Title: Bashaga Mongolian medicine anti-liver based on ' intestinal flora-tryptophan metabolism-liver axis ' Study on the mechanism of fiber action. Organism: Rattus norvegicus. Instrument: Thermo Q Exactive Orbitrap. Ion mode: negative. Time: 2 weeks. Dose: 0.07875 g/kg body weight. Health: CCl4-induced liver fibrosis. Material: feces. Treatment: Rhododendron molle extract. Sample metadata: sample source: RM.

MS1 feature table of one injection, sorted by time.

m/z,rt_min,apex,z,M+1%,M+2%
291.1815,3.24,1.2e5,-,-,-
323.1169,3.24,1.1e5,-,-,-
348.1231,3.24,1.0e5,-,-,-
332.0779,3.24,7.9e4,-,-,-
339.0548,3.24,7.0e4,-,-,-
330.2035,3.24,6.9e4,-,-,-
141.8670,3.24,6.9e4,-,-,-
264.0875,3.24,6.5e4,-,-,-
387.1227,3.24,6.4e4,-,-,-
230.9966,3.24,6.3e4,-,-,-
374.1247,3.24,5.7e4,-,-,-
245.8946,3.24,5.4e4,-,-,-
122.8930,3.24,5.3e4,-,-,-
222.8294,3.24,5.0e4,-,-,-
190.0502,3.24,4.8e4,-,-,-
335.0806,3.24,4.6e4,-,-,-
330.0653,3.24,4.5e4,-,-,-
301.0752,3.24,4.2e4,-,-,-
222.8738,3.24,4.1e4,-,-,-
285.0971,3.24,3.9e4,-,-,-
136.8619,3.24,3.6e4,-,-,-
434.1302,3.24,3.5e4,-,-,-
389.0912,3.24,3.4e4,-,-,-
181.0498,3.27,1.6e5,-,-,-
485.1123,3.27,1.1e5,-,-,-
513.1067,3.27,9.0e4,-,-,-
222.0768,3.27,5.9e4,-,-,-
185.0812,3.27,4.9e4,-,-,-
462.1883,3.27,3.1e4,-,-,-
266.1035,3.27,3.0e4,-,-,-
472.2768,3.31,1.7e5,-,-,-
409.2812,3.31,1.5e5,-,-,-
243.1712,3.31,1.3e5,-,-,-
271.1189,3.31,1.2e5,-,-,-
257.0677,3.31,9.4e4,-,-,-
375.1311,3.31,7.6e4,-,-,-
256.0699,3.31,6.7e4,-,-,-
257.0601,3.31,6.6e4,-,-,-
277.0754,3.31,6.0e4,-,-,-
411.1113,3.31,6.0e4,-,-,-
435.0809,3.34,5.4e5,-,-,-
441.1225,3.34,3.4e5,1,27,-
271.0473,3.34,3.3e5,-,-,-
176.0345,3.34,3.3e5,-,-,-
257.1030,3.34,3.1e5,-,-,-
261.1344,3.34,2.8e5,-,-,-
455.1016,3.34,2.7e5,1,23,-
289.9984,3.34,2.7e5,-,-,-
350.9683,3.34,2.2e5,-,-,-
281.1068,3.34,2.1e5,-,-,-
363.1594,3.34,2.0e5,-,-,-
324.9452,3.34,1.8e5,-,-,-
228.0276,3.34,1.4e5,-,-,-
425.1031,3.34,1.3e5,-,-,-
594.2414,3.34,1.2e5,-,-,-
227.0569,3.34,1.2e5,-,-,-
483.0965,3.34,1.0e5,-,-,-
260.1221,3.34,8.6e4,-,-,-
430.1141,3.34,6.8e4,-,-,-
117.0543,3.34,6.8e4,-,-,-
247.0644,3.34,6.6e4,-,-,-
259.0726,3.34,6.2e4,-,-,-
246.1427,3.34,5.8e4,-,-,-
296.1138,3.34,4.8e4,-,-,-
109.0395,3.34,4.7e4,-,-,-
357.2144,3.34,4.3e4,-,-,-
287.1037,3.34,4.2e4,-,-,-
319.1762,3.34,3.6e4,-,-,-
137.0345,3.34,3.6e4,-,-,-
333.1348,3.38,3.6e5,-,-,-
201.0762,3.38,3.2e5,-,-,-
435.2058,3.38,2.8e5,1,28,-
274.0334,3.38,2.7e5,-,-,-
539.1705,3.38,2.6e5,-,-,-
366.8874,3.38,2.3e5,-,-,-
368.8844,3.38,2.3e5,-,-,-
467.0654,3.38,2.1e5,-,-,-
359.0806,3.38,2.1e5,-,-,-
271.0824,3.38,2.1e5,-,-,-
365.1274,3.38,1.9e5,-,-,-
397.1869,3.38,1.8e5,-,-,-
291.0236,3.38,1.5e5,-,-,-
351.1478,3.38,1.1e5,-,-,-
289.0753,3.38,1.0e5,-,-,-
459.2136,3.38,9.4e4,-,-,-
299.0704,3.38,9.3e4,-,-,-
407.1346,3.38,9.1e4,-,-,-
300.1929,3.38,7.5e4,-,-,-
194.0452,3.38,7.0e4,-,-,-
425.0909,3.38,6.1e4,-,-,-
339.1114,3.38,6.1e4,-,-,-
337.0396,3.38,5.4e4,-,-,-
112.9980,3.38,5.2e4,-,-,-
441.2127,3.38,4.5e4,-,-,-
127.0137,3.42,4.3e4,-,-,-
155.8646,3.45,2.1e5,-,-,-
314.1069,3.45,2.0e5,-,-,-
361.1411,3.45,1.7e5,-,-,-
197.1176,3.45,1.4e5,-,-,-
277.1556,3.45,1.1e5,-,-,-
515.1227,3.45,1.0e5,-,-,-
261.0881,3.45,8.5e4,-,-,-
132.8991,3.45,8.1e4,-,-,-
137.8907,3.45,7.5e4,-,-,-
309.1371,3.45,6.2e4,-,-,-
437.0910,3.49,5.4e5,1,22,-
467.1015,3.49,4.5e5,-,-,-
220.0611,3.49,4.2e5,-,-,-
635.2719,3.49,3.8e5,-,-,-
295.1220,3.49,2.9e5,-,-,-
133.0647,3.49,2.6e5,-,-,-
135.8937,3.49,2.0e5,-,-,-
486.2533,3.49,2.0e5,-,-,-
303.6066,3.49,1.5e5,-,-,-
247.1549,3.49,1.3e5,-,-,-
249.0802,3.49,8.2e4,-,-,-
415.1427,3.49,8.1e4,-,-,-
337.0961,3.49,6.1e4,-,-,-
451.2546,3.49,5.6e4,-,-,-
359.1713,3.49,4.5e4,-,-,-
305.1155,3.49,3.9e4,-,-,-
306.1098,3.49,3.0e4,-,-,-
197.8072,3.52,5.0e5,-,-,-
265.1057,3.52,3.8e5,-,-,-
177.0548,3.52,3.5e5,-,-,-
153.8675,3.52,3.5e5,-,-,-
424.2190,3.52,3.4e5,-,-,-
144.9224,3.52,3.0e5,-,-,-
343.0488,3.52,2.8e5,-,-,-
100.9322,3.52,2.1e5,-,-,-
199.8043,3.52,2.0e5,-,-,-
329.0696,3.52,1.6e5,-,-,-
255.0873,3.52,1.6e5,-,-,-
473.3230,3.52,1.5e5,-,-,-
161.9126,3.52,1.5e5,-,-,-
362.1453,3.52,1.3e5,-,-,-
213.0763,3.52,1.1e5,-,-,-
234.0563,3.52,1.0e5,-,-,-
199.0970,3.52,5.6e4,-,-,-
253.1081,3.56,1.7e5,-,-,-
275.0597,3.56,1.5e5,-,-,-
435.1556,3.56,1.4e5,-,-,-
671.2754,3.56,1.3e5,-,-,-
513.1763,3.56,1.2e5,-,-,-
575.3196,3.56,1.1e5,-,-,-
160.8410,3.56,1.1e5,-,-,-
299.1136,3.56,8.9e4,-,-,-
261.1705,3.56,8.5e4,-,-,-
154.0611,3.56,6.4e4,-,-,-
853.5756,3.59,5.3e5,-,-,-
836.5855,3.59,4.6e5,-,-,-
723.5022,3.59,4.4e5,1,35,-
466.2921,3.59,4.4e5,1,25,-
362.2267,3.59,4.4e5,-,-,-
215.0920,3.59,4.2e5,-,-,-
231.1234,3.59,4.1e5,-,-,-
307.1221,3.59,3.4e5,-,-,-
254.1033,3.59,3.3e5,-,-,-
949.6698,3.59,3.3e5,-,-,-
276.0853,3.59,2.8e5,-,-,-
201.1125,3.59,2.7e5,-,-,-
275.1501,3.59,2.6e5,-,-,-
333.1920,3.59,2.5e5,-,-,-
377.2180,3.59,2.5e5,-,-,-
966.6593,3.59,2.1e5,-,-,-
423.0753,3.59,2.1e5,-,-,-
665.2825,3.59,2.1e5,-,-,-
470.2609,3.59,1.9e5,-,-,-
591.2817,3.59,1.8e5,-,-,-
303.1812,3.59,1.7e5,-,-,-
343.0853,3.59,1.6e5,-,-,-
132.0443,3.59,1.3e5,-,-,-
482.2870,3.59,1.1e5,-,-,-
215.1283,3.59,1.1e5,-,-,-
457.1171,3.59,1.1e5,-,-,-
464.2762,3.59,7.9e4,-,-,-
313.1292,3.59,7.2e4,-,-,-
437.1474,3.59,6.8e4,-,-,-
456.2816,3.63,3.6e5,-,-,-
441.1221,3.63,3.4e5,-,-,-
285.1343,3.63,3.4e5,-,-,-
345.1001,3.63,3.3e5,-,-,-
393.2861,3.63,2.7e5,-,-,-
349.1325,3.63,2.6e5,-,-,-
399.0833,3.63,2.6e5,-,-,-
319.2123,3.63,2.5e5,-,-,-
196.0066,3.63,2.1e5,-,-,-
331.1762,3.63,2.1e5,-,-,-
203.1282,3.63,1.9e5,-,-,-
439.2921,3.63,1.8e5,-,-,-
137.0233,3.63,1.7e5,-,-,-
425.2184,3.63,1.6e5,-,-,-
435.2597,3.63,1.5e5,-,-,-
529.2841,3.63,1.4e5,-,-,-
317.1606,3.63,1.2e5,-,-,-
151.0390,3.63,1.1e5,-,-,-
236.0720,3.63,9.5e4,-,-,-
237.0802,3.66,4.6e5,-,-,-
281.1393,3.66,4.0e5,-,-,-
313.1656,3.66,3.9e5,-,-,-
579.1508,3.66,3.9e5,-,-,-
427.2334,3.66,3.4e5,-,-,-
289.0755,3.66,3.1e5,-,-,-
403.1407,3.66,3.0e5,-,-,-
453.2974,3.66,3.0e5,-,-,-
407.2651,3.66,2.7e5,-,-,-
401.1243,3.66,2.7e5,-,-,-
305.1065,3.66,2.4e5,-,-,-
527.1924,3.66,2.4e5,-,-,-
309.1014,3.66,2.2e5,-,-,-
431.1348,3.66,2.0e5,-,-,-
339.0949,3.66,1.9e5,-,-,-
211.0970,3.66,1.9e5,-,-,-
373.0937,3.66,1.8e5,-,-,-
543.3171,3.66,1.7e5,-,-,-
227.0921,3.66,1.7e5,-,-,-
327.0904,3.66,1.6e5,-,-,-
511.2911,3.66,1.4e5,-,-,-
635.3096,3.66,1.3e5,-,-,-
395.2073,3.66,1.3e5,-,-,-
468.2463,3.66,1.2e5,-,-,-
489.1800,3.66,1.2e5,-,-,-
417.1580,3.66,1.2e5,-,-,-
515.3221,3.66,1.2e5,-,-,-
461.1481,3.66,1.2e5,-,-,-
379.1429,3.66,1.1e5,-,-,-
440.2864,3.66,1.1e5,-,-,-
545.3336,3.66,1.0e5,-,-,-
450.2975,3.70,5.3e5,-,-,-
385.0932,3.70,5.1e5,-,-,-
417.1194,3.70,5.1e5,-,-,-
426.0305,3.70,5.0e5,-,-,-
347.1496,3.70,3.4e5,-,-,-
353.1271,3.70,3.4e5,-,-,-
433.1897,3.70,3.1e5,-,-,-
263.0960,3.70,3.0e5,-,-,-
297.1338,3.70,2.2e5,-,-,-
341.1027,3.70,2.2e5,-,-,-
348.1664,3.70,2.1e5,-,-,-
375.2022,3.70,2.1e5,-,-,-
449.1848,3.70,2.1e5,-,-,-
455.0972,3.70,1.9e5,-,-,-
447.1691,3.70,1.9e5,-,-,-
530.2537,3.70,1.9e5,-,-,-
445.1896,3.70,1.8e5,-,-,-
343.1199,3.70,1.8e5,-,-,-
329.1605,3.70,1.7e5,-,-,-
621.3300,3.70,1.7e5,-,-,-
453.2502,3.70,1.7e5,-,-,-
429.1948,3.70,1.6e5,-,-,-
445.1529,3.70,1.6e5,-,-,-
465.1793,3.70,1.5e5,-,-,-
419.2286,3.70,1.5e5,-,-,-
252.0334,3.70,1.4e5,-,-,-
341.1600,3.70,1.4e5,-,-,-
589.3038,3.70,1.4e5,-,-,-
553.3023,3.70,1.3e5,-,-,-
244.0696,3.70,1.2e5,-,-,-
227.0667,3.70,1.1e5,-,-,-
283.0853,3.70,9.5e4,-,-,-
497.3120,3.74,4.1e5,1,36,-
429.1584,3.74,3.8e5,-,-,-
431.1738,3.74,3.8e5,-,-,-
405.2494,3.74,3.6e5,-,-,-
495.2956,3.74,3.5e5,-,-,-
421.1526,3.74,3.2e5,-,-,-
347.2074,3.74,3.1e5,-,-,-
207.0115,3.74,2.9e5,-,-,-
454.2658,3.74,2.6e5,1,47,-
528.3259,3.74,2.4e5,-,-,-
375.1089,3.74,2.3e5,-,-,-
516.2930,3.74,2.2e5,-,-,-
613.1920,3.74,2.2e5,-,-,-
513.3071,3.74,2.0e5,-,-,-
452.2501,3.74,2.0e5,-,-,-
335.1169,3.74,2.0e5,-,-,-
496.2398,3.74,1.9e5,-,-,-
617.2997,3.74,1.9e5,-,-,-
559.2578,3.74,1.7e5,-,-,-
377.1615,3.74,1.6e5,-,-,-
273.1344,3.74,1.5e5,-,-,-
483.2599,3.74,1.5e5,-,-,-
541.3019,3.74,1.4e5,-,-,-
573.2730,3.74,1.4e5,-,-,-
327.1450,3.74,1.3e5,-,-,-
417.2493,3.74,1.1e5,-,-,-
471.1693,3.74,1.1e5,-,-,-
667.2867,3.74,9.7e4,-,-,-
315.1445,3.74,9.4e4,-,-,-
351.1813,3.77,5.4e5,-,-,-
251.0593,3.77,4.9e5,-,-,-
363.1089,3.77,4.5e5,-,-,-
383.2076,3.77,4.0e5,-,-,-
317.1060,3.77,3.6e5,-,-,-
357.1918,3.77,3.6e5,-,-,-
541.2081,3.77,3.5e5,-,-,-
283.1185,3.77,3.5e5,-,-,-
229.1078,3.77,3.1e5,-,-,-
269.1393,3.77,3.0e5,-,-,-
247.1549,3.77,2.7e5,-,-,-
383.2439,3.77,2.4e5,-,-,-
311.1499,3.77,2.2e5,-,-,-
601.3044,3.77,1.9e5,-,-,-
255.1236,3.77,1.8e5,-,-,-
433.2441,3.77,1.8e5,-,-,-
345.1921,3.77,1.7e5,-,-,-
399.2024,3.77,1.7e5,-,-,-
406.2083,3.77,1.7e5,-,-,-
221.0848,3.77,1.5e5,-,-,-
417.2130,3.77,1.4e5,-,-,-
343.1761,3.77,1.4e5,-,-,-
282.0854,3.77,1.3e5,-,-,-
419.2651,3.77,1.2e5,-,-,-
561.2736,3.77,1.2e5,-,-,-
371.1709,3.77,1.1e5,-,-,-
321.1818,3.81,5.2e5,-,-,-
265.0751,3.81,4.9e5,-,-,-
341.1968,3.81,4.0e5,-,-,-
241.1441,3.81,4.0e5,-,-,-
439.2693,3.81,3.8e5,-,-,-
299.0956,3.81,3.5e5,-,-,-
555.1872,3.81,3.4e5,-,-,-
361.0931,3.81,2.9e5,-,-,-
239.1285,3.81,2.8e5,-,-,-
193.0498,3.81,2.7e5,-,-,-
351.1115,3.81,2.6e5,-,-,-
327.1812,3.81,2.6e5,-,-,-
377.1250,3.81,2.3e5,-,-,-
571.2555,3.81,2.3e5,-,-,-
553.3388,3.81,2.2e5,-,-,-
395.2915,3.81,2.1e5,-,-,-
261.1606,3.81,1.9e5,-,-,-
619.3152,3.81,1.8e5,-,-,-
503.2315,3.81,1.6e5,-,-,-
401.1635,3.81,1.6e5,-,-,-
473.1847,3.81,1.5e5,-,-,-
435.2386,3.81,1.5e5,-,-,-
453.2157,3.81,1.3e5,-,-,-
583.2577,3.81,1.3e5,-,-,-
437.2203,3.81,1.3e5,-,-,-
633.2446,3.84,3.5e5,-,-,-
401.2180,3.84,3.5e5,-,-,-
315.1813,3.84,3.3e5,-,-,-
127.0752,3.84,3.0e5,-,-,-
297.1706,3.84,2.6e5,-,-,-
414.0805,3.84,2.4e5,-,-,-
489.2707,3.84,2.0e5,-,-,-
337.1325,3.84,1.9e5,-,-,-
135.0440,3.84,1.9e5,-,-,-
523.2913,3.84,1.8e5,-,-,-
574.3047,3.84,1.7e5,-,-,-
643.3341,3.84,1.7e5,-,-,-
261.1130,3.84,1.6e5,-,-,-
197.0812,3.84,1.6e5,-,-,-
381.1585,3.84,1.6e5,-,-,-
355.1761,3.84,1.6e5,-,-,-
410.2394,3.84,1.3e5,-,-,-
289.1116,3.84,1.2e5,-,-,-
615.2826,3.84,1.2e5,-,-,-
403.1793,3.84,1.2e5,-,-,-
404.2370,3.84,1.1e5,-,-,-
399.1477,3.84,1.1e5,-,-,-
553.1712,3.84,1.1e5,-,-,-
551.3228,3.88,4.8e5,1,36,-
291.0909,3.88,4.1e5,-,-,-
319.1219,3.88,3.6e5,-,-,-
525.3069,3.88,3.6e5,1,37,-
571.2190,3.88,3.3e5,1,35,-
409.2228,3.88,3.0e5,-,-,-
501.2162,3.88,2.9e5,-,-,-
391.1041,3.88,2.2e5,-,-,-
541.3382,3.88,2.2e5,-,-,-
293.1066,3.88,2.2e5,-,-,-
575.2870,3.88,2.0e5,-,-,-
527.2679,3.88,2.0e5,-,-,-
337.1659,3.88,1.9e5,-,-,-
489.2503,3.88,1.9e5,-,-,-
499.3278,3.88,1.8e5,-,-,-
295.1184,3.88,1.7e5,-,-,-
267.1237,3.88,1.5e5,-,-,-
163.0390,3.88,1.4e5,-,-,-
469.1169,3.88,1.3e5,-,-,-
369.1918,3.88,1.2e5,-,-,-
478.3150,3.88,1.1e5,-,-,-
411.1060,3.91,5.2e5,-,-,-
381.2282,3.91,4.9e5,-,-,-
359.1137,3.91,4.5e5,-,-,-
411.2389,3.91,4.2e5,-,-,-
502.1830,3.91,4.2e5,-,-,-
637.2762,3.91,4.0e5,-,-,-
431.0438,3.91,3.5e5,-,-,-
420.2142,3.91,3.5e5,-,-,-
449.1456,3.91,3.0e5,-,-,-
387.1490,3.91,3.0e5,-,-,-
299.1864,3.91,2.9e5,-,-,-
279.1236,3.91,2.8e5,-,-,-
445.3280,3.91,2.8e5,-,-,-
537.3075,3.91,2.5e5,-,-,-
567.3530,3.91,2.4e5,-,-,-
631.2397,3.91,2.2e5,-,-,-
